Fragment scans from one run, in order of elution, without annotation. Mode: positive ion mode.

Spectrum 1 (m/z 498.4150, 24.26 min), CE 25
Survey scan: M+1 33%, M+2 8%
m/z: 155.019 171.014 172.014 178.035 194.030 223.118 239.113 240.114 262.129 391.306 407.300 475.399 476.402 498.415
rel_int: 14.29 100.00 5.58 4.61 21.59 6.90 38.28 4.07 7.88 18.19 5.46 100.00 32.50 4.34

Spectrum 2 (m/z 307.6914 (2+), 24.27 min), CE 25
m/z: 77.344 78.054 80.034 81.061 84.065 99.186 106.430 150.936 150.948 153.003 155.175 171.014 181.997 202.078 206.425 221.102 223.117 239.113 274.423 277.351 283.756 289.201 368.241 375.716 407.348
rel_int: 28.69 24.49 23.77 26.05 26.13 28.57 29.34 25.77 31.26 40.96 33.00 95.50 30.17 85.65 30.13 43.32 29.82 100.00 30.63 27.62 31.43 46.20 36.53 30.49 32.84

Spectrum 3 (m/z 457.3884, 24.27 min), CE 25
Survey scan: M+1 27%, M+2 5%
m/z: 88.076 89.060 96.880 120.950 171.014 202.078 264.791 326.930 443.174
rel_int: 73.29 43.46 30.22 31.03 80.13 100.00 37.87 33.15 35.57

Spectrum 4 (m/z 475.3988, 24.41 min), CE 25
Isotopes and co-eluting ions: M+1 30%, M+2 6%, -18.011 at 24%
m/z: 153.003 155.019 171.014 172.014 194.030 223.118 239.113 240.114 262.129 391.306 407.300 475.400
rel_int: 4.17 14.83 100.00 5.86 19.73 8.22 38.48 4.53 8.53 14.99 6.23 34.96

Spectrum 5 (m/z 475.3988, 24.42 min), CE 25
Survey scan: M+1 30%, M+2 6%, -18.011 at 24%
m/z: 137.008 153.003 154.003 155.019 171.014 172.014 173.011 194.030 221.102 222.104 223.118 239.113 240.114 391.305 392.308 457.389 458.392 459.391 475.400
rel_int: 4.40 29.39 5.74 20.08 100.00 15.26 8.26 5.43 13.65 5.23 7.54 31.42 8.26 16.44 12.45 14.16 16.19 4.43 96.73

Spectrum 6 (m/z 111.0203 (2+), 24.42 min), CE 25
m/z: 69.045 70.048 73.804 83.049 87.004 88.004 88.503 90.948 96.009 97.009 97.297 97.508 97.512 98.512 99.512 100.011 102.956 106.015 108.517 111.020 113.964 115.964 116.972 120.025 128.982 131.534 131.974 133.975 134.372 138.980 154.990 156.991 173.542 173.549 202.078 210.748
rel_int: 82.62 5.67 5.07 6.03 33.84 14.04 12.95 5.19 30.47 100.00 4.78 7.71 6.54 52.93 46.09 24.76 5.21 32.13 99.66 62.26 35.84 63.96 17.40 8.06 5.07 9.21 39.28 36.72 4.73 7.07 18.12 16.08 5.57 8.52 13.67 5.14

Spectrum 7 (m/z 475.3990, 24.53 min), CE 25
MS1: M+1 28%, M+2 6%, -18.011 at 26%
m/z: 155.019 171.014 172.014 178.035 194.030 223.118 239.113 240.114 262.129 391.306 392.308 407.301 414.321 457.390 475.400
rel_int: 10.32 70.26 5.12 3.34 13.83 4.71 26.95 3.00 5.44 12.07 3.09 4.01 3.23 3.52 100.00

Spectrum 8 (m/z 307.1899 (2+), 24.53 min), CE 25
m/z: 85.090 86.087 121.944 132.893 144.642 145.658 149.737 153.003 166.628 171.014 173.542 173.549 202.078 221.102 223.118 239.113 271.497 289.201 360.532 428.514 502.126
rel_int: 29.96 27.29 24.76 29.13 29.37 26.54 30.10 45.19 27.91 100.00 54.49 56.35 97.07 29.39 36.06 73.63 25.39 38.06 28.66 32.08 31.42

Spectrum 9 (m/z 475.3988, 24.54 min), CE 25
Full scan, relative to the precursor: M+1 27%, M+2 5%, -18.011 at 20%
m/z: 155.019 171.014 172.014 173.011 178.035 194.030 195.030 223.118 239.113 240.114 262.129 391.306 392.308 407.300 458.394 475.400
rel_int: 15.86 100.00 17.81 7.95 4.48 20.48 4.30 8.03 38.57 11.39 8.86 12.70 11.21 5.22 4.07 79.25

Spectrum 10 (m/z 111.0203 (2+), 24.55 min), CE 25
m/z: 55.054 57.256 62.820 67.672 68.195 69.045 70.048 72.937 87.004 88.004 88.503 96.009 97.010 98.512 99.512 100.011 106.015 108.518 109.020 111.020 113.964 115.964 116.972 120.025 131.533 131.974 133.975 138.980 139.988 154.990 156.991 166.039 173.545 202.078 208.635 208.801
rel_int: 7.75 6.47 6.12 6.20 5.94 98.00 6.71 6.05 32.03 14.39 22.11 27.51 100.00 49.15 53.47 26.22 36.91 89.36 7.17 58.06 36.96 54.30 21.52 8.98 18.51 29.86 34.52 11.24 7.28 17.80 26.59 6.59 22.88 15.64 7.26 6.06

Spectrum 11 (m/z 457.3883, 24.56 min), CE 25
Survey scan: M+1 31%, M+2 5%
m/z: 73.045 80.101 88.076 146.133 150.932 150.938 155.031 171.014 182.869 189.838 202.078 215.139 237.765 288.320 375.906
rel_int: 26.25 31.20 35.25 26.98 34.08 50.15 32.69 80.71 27.10 31.64 100.00 29.35 28.86 28.98 32.37

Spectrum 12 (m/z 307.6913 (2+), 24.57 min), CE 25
m/z: 77.064 77.289 80.039 130.843 131.128 146.904 150.941 150.950 150.971 171.014 173.547 189.995 202.078 223.118 239.113 289.202 358.913 376.700 451.344
rel_int: 22.69 24.91 22.07 29.10 25.29 30.86 22.28 26.27 22.83 100.00 28.03 27.51 75.78 28.91 56.05 31.49 28.15 26.66 28.59

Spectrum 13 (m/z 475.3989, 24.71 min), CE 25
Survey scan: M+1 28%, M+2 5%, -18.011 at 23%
m/z: 155.019 171.014 172.014 178.035 194.030 223.118 239.113 262.129 391.306 407.301 475.400
rel_int: 14.62 100.00 6.54 4.37 19.40 5.71 34.94 6.99 14.94 4.47 93.16

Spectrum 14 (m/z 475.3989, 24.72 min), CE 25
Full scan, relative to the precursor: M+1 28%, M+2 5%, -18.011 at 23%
m/z: 137.008 153.003 155.019 171.014 172.014 173.011 194.030 221.102 223.118 239.113 240.115 391.306 392.308 457.390 458.391 475.400
rel_int: 4.52 27.49 17.48 100.00 17.19 8.67 4.84 13.73 10.36 28.93 8.68 15.84 13.33 9.84 12.71 73.44

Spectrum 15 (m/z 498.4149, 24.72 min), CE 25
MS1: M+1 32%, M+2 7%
m/z: 153.003 155.019 171.014 172.014 178.035 194.030 223.118 239.113 262.129 391.306 392.308 407.301 414.322 475.399 476.402 498.415
rel_int: 4.05 15.22 100.00 6.01 4.51 22.85 7.07 38.31 8.29 17.68 4.82 5.97 4.10 99.61 32.74 4.21

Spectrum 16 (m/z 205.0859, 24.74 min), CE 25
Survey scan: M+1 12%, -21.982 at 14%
m/z: 80.977 113.964 127.019 131.975 149.023 150.929 150.936 154.990 163.984 202.078
rel_int: 9.25 58.69 9.08 16.15 81.69 15.08 20.08 9.64 100.00 29.08

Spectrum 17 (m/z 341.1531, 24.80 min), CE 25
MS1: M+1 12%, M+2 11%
m/z: 118.967 147.011 175.006 176.985 179.001 191.001 202.078 213.753 235.893 247.067 277.111 295.121 301.141 317.145 318.138 319.139 341.154
rel_int: 25.59 19.91 29.42 33.94 23.30 26.44 51.46 14.76 16.03 14.27 46.39 56.84 100.00 17.11 92.92 21.64 49.78

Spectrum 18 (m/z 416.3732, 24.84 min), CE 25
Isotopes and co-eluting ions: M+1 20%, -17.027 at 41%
m/z: 79.039 150.932 150.938 150.951 155.114 178.003 184.883 202.078 215.980 278.058 366.412 370.235
rel_int: 27.54 37.96 46.14 39.11 33.01 27.93 27.78 100.00 34.16 33.67 26.56 30.93

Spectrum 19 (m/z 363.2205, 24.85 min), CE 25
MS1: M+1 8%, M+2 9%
m/z: 119.919 126.973 197.012 202.078 211.027 212.027 213.007 214.006 227.022 228.022 229.001 230.002 236.022 247.012 250.038 252.017 275.152 281.105 297.101 321.783 363.220
rel_int: 2.36 2.68 5.24 6.66 27.17 6.55 11.95 2.75 57.23 7.34 40.72 3.43 3.00 13.73 9.89 9.62 3.69 10.75 5.42 2.66 100.00

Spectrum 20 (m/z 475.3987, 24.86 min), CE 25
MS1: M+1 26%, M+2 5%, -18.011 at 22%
m/z: 153.003 155.019 171.014 172.014 194.030 221.102 223.118 239.113 391.306 392.308 457.389 458.392 475.400
rel_int: 28.81 18.95 100.00 6.30 5.52 14.69 7.85 27.64 18.63 4.20 13.73 4.19 88.92

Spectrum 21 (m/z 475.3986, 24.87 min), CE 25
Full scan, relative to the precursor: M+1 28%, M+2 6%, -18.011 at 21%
m/z: 155.019 171.014 172.014 173.011 178.035 194.030 195.030 223.118 239.113 240.115 262.129 391.306 392.308 475.400
rel_int: 15.03 100.00 16.19 6.97 5.21 21.51 4.21 6.24 28.64 10.69 6.16 11.84 8.32 66.26

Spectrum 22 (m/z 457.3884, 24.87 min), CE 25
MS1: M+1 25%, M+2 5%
m/z: 88.076 112.889 116.925 130.971 150.927 150.933 150.939 171.014 184.983 188.938 202.078 209.834 221.992 229.931 237.234 282.248 328.716 340.068
rel_int: 100.00 29.88 29.69 27.20 33.37 36.99 49.56 80.03 32.47 28.08 77.83 28.96 29.71 32.18 30.32 28.39 29.91 35.38

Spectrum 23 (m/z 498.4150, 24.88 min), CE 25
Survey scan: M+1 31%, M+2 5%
m/z: 137.008 153.003 155.019 171.014 172.014 194.030 221.102 223.118 239.113 391.306 457.389 458.391 475.399 476.401
rel_int: 4.72 29.98 18.12 100.00 6.79 4.84 13.98 7.70 24.76 15.14 15.77 4.63 85.60 28.12

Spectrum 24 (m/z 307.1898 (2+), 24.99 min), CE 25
m/z: 76.497 104.716 135.031 155.010 171.014 181.571 196.657 202.078 239.113 264.551 270.550 280.526 299.285 304.469 562.666
rel_int: 32.29 24.21 30.22 40.21 100.00 29.63 29.88 94.38 73.65 28.71 31.95 28.91 31.37 29.55 30.58

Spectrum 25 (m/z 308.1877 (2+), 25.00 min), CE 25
m/z: 78.866 86.113 89.522 138.159 139.626 150.935 151.381 158.611 171.014 173.547 202.078 224.559 246.492 273.758 475.884 600.129
rel_int: 29.37 33.35 34.13 27.59 30.93 46.22 27.47 28.66 54.05 40.84 100.00 34.64 32.23 35.25 31.91 35.62

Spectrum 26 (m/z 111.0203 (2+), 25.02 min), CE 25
m/z: 55.054 57.387 63.138 69.045 70.048 83.225 84.073 85.612 87.004 88.004 88.503 89.506 96.009 97.010 98.512 99.013 99.512 100.011 106.015 108.518 108.958 111.020 113.964 115.964 116.962 116.972 120.026 131.974 133.975 137.478 138.980 140.089 154.990 156.991 173.546 202.078
rel_int: 7.30 5.22 5.54 82.47 5.68 5.96 6.05 5.09 29.83 16.09 18.14 6.10 18.60 100.00 42.82 9.97 43.07 20.18 37.38 70.07 8.09 57.62 25.46 52.44 8.52 21.31 5.51 23.39 24.58 6.34 6.93 6.15 7.60 18.18 5.80 14.81

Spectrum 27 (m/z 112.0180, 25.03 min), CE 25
m/z: 63.073 68.020 88.004 89.002 97.009 98.007
rel_int: 6.04 6.07 100.00 83.45 30.32 17.11

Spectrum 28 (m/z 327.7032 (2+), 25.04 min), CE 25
m/z: 89.060 95.016 98.488 98.984 118.032 133.086 162.248 173.541 174.992 202.078 223.306 239.113 248.992 251.000 263.890 277.022 283.175 283.675 287.675 294.682 295.682 296.183 296.680 306.691 307.191 307.691 308.188 335.101 420.186
rel_int: 5.72 10.94 4.20 100.00 8.94 5.84 4.11 4.04 48.97 10.69 4.32 4.71 4.04 26.44 4.71 4.63 10.93 6.68 5.61 5.48 13.01 11.63 5.40 4.51 18.13 9.51 6.28 8.60 4.56

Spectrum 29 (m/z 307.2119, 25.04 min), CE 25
m/z: 59.001 76.874 111.105 150.941 152.021 153.004 171.014 202.078 239.113 307.212
rel_int: 26.12 31.30 27.83 40.65 35.42 38.40 100.00 93.31 40.58 37.67

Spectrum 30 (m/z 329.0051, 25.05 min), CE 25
m/z: 71.086 95.016 98.984 121.043 150.930 150.938 153.003 155.019 171.014 174.992 176.989 202.078 221.103 239.113 251.000 252.996 289.201 307.212
rel_int: 5.08 4.19 100.00 4.05 6.13 6.78 10.41 5.36 25.61 23.38 11.96 9.72 7.35 8.95 4.41 9.48 6.49 13.16

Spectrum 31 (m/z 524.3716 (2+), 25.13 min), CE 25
m/z: 102.317 102.998 104.107 119.845 123.178 127.348 131.864 131.896 150.935 184.073 186.603 196.706 200.738 202.078 219.605 254.455 265.557 275.096 446.677 503.361 506.359 524.371 658.611 1023.939
rel_int: 1.39 1.87 20.98 1.50 1.96 2.01 1.90 1.88 2.70 33.08 2.20 2.28 2.31 7.94 2.47 2.80 2.53 2.57 3.24 6.93 10.97 100.00 2.89 3.05

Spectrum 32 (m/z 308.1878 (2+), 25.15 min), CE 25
m/z: 90.452 92.132 97.448 139.049 151.937 171.014 173.546 198.175 202.078 221.014 235.533 239.113 336.070 501.181
rel_int: 34.01 36.96 37.13 33.86 41.60 67.58 44.04 34.57 100.00 36.43 38.09 44.60 37.77 37.35

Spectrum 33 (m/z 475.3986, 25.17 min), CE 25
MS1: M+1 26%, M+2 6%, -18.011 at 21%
m/z: 155.019 171.014 172.014 194.030 223.118 239.113 240.114 262.129 391.306 392.308 407.301 414.322 457.390 475.400
rel_int: 8.96 65.58 4.13 12.77 6.28 26.78 2.65 6.48 13.10 3.14 4.05 2.80 3.33 100.00

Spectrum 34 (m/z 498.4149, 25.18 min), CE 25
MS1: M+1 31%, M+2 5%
m/z: 137.009 153.003 155.019 171.014 172.014 194.030 221.102 223.118 239.113 391.306 392.308 457.389 458.392 475.399 476.402
rel_int: 4.06 30.42 18.41 100.00 6.36 4.64 15.62 9.62 29.25 20.45 4.86 12.40 4.70 82.91 27.20

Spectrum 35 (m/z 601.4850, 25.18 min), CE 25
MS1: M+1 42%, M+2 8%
m/z: 197.012 198.991 202.078 213.007 214.986 229.001 230.002 230.981 232.996 247.012 267.090 281.106 283.085 297.101 299.080 435.278 601.486
rel_int: 8.23 4.89 2.17 13.13 15.45 41.02 3.96 2.07 1.72 3.29 7.43 8.06 6.38 3.61 3.30 2.31 100.00

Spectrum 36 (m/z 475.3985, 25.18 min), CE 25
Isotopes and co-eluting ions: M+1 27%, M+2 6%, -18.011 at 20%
m/z: 155.019 171.014 172.014 173.011 194.030 223.118 239.113 240.114 262.129 391.306 392.308 475.400
rel_int: 13.94 100.00 15.41 8.44 20.74 6.56 34.33 10.82 7.18 12.34 8.90 81.25

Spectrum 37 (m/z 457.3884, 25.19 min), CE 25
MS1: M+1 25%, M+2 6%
m/z: 75.110 88.076 89.105 112.004 150.932 150.938 171.014 202.078 288.762
rel_int: 26.37 50.54 35.50 28.03 43.63 35.82 81.98 100.00 30.20

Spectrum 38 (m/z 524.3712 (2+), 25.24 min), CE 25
m/z: 101.466 104.107 112.259 114.434 115.095 121.198 123.611 124.852 153.431 153.888 157.140 158.770 173.455 173.544 184.073 185.077 186.065 187.758 194.086 202.078 235.841 289.278 311.590 506.362 514.374 515.496 524.372 600.734 983.917
rel_int: 1.38 16.55 1.61 1.54 1.76 2.18 1.69 1.95 2.09 2.00 2.30 1.94 1.91 3.58 31.03 2.37 2.50 2.74 2.10 8.07 2.29 2.59 2.43 11.36 3.30 3.14 100.00 2.90 2.57

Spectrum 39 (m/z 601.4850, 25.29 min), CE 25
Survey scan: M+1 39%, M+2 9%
m/z: 143.980 161.071 197.011 198.990 202.078 213.006 214.006 214.986 215.005 215.986 229.001 230.001 230.998 232.996 236.022 238.002 247.012 248.012 248.990 252.017 253.017 267.090 268.091 281.105 282.108 283.084 293.786 297.100 298.103 299.079 306.100 551.336 601.486
rel_int: 2.16 1.91 6.02 2.88 5.28 14.89 4.09 13.31 2.70 3.23 33.35 13.55 4.51 6.00 2.39 4.38 11.65 3.87 4.24 7.98 1.99 5.82 4.33 9.86 2.55 5.05 1.91 4.61 3.09 2.79 3.49 2.53 100.00

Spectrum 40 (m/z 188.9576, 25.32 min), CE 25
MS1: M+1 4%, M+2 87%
m/z: 106.904 147.931 165.942 188.957
rel_int: 100.00 52.15 10.51 5.19

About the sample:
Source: Homo sapiens
Acquired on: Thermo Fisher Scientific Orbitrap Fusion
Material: breast milk
Extract: methanol
Clinical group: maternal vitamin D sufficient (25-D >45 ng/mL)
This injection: vitamin d status: High; sample source: Maternal Breast Milk MS Ionization
Title: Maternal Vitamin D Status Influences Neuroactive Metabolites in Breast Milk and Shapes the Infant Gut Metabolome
